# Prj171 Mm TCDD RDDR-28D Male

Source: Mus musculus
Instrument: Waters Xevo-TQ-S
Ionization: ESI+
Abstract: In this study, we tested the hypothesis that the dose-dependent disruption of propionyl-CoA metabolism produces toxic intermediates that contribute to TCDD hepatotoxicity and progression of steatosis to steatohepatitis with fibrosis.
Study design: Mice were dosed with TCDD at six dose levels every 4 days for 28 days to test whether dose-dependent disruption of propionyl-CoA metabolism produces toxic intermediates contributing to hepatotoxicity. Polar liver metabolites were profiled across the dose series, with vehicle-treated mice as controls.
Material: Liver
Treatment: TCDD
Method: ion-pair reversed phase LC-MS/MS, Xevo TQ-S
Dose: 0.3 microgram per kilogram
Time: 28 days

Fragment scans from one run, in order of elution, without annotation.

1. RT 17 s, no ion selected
strong (>30%): 150.100 194.000
medium (5-30%): 156.100
weak (<5%): 208.000

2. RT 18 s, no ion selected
strong (>30%): 150.100 194.000
medium (5-30%): 156.100
weak (<5%): 208.000

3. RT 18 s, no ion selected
strong (>30%): 150.100 194.000
medium (5-30%): 156.100

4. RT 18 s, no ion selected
strong (>30%): 150.100 194.000
medium (5-30%): 156.100
weak (<5%): 208.000

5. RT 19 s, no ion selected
strong (>30%): 150.100 194.000
medium (5-30%): 156.100
weak (<5%): 208.000

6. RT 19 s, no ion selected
strong (>30%): 150.100 194.000
medium (5-30%): 156.100

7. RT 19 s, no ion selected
strong (>30%): 150.100 194.000
medium (5-30%): 156.100

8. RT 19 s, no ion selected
strong (>30%): 150.100 194.000
medium (5-30%): 156.100
weak (<5%): 208.000

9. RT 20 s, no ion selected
strong (>30%): 150.100 194.000
medium (5-30%): 156.100
weak (<5%): 208.000

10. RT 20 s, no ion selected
strong (>30%): 150.100 194.000
weak (<5%): 156.100

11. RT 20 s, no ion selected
strong (>30%): 150.100 194.000
medium (5-30%): 156.100

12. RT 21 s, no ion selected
strong (>30%): 150.100 194.000
medium (5-30%): 156.100
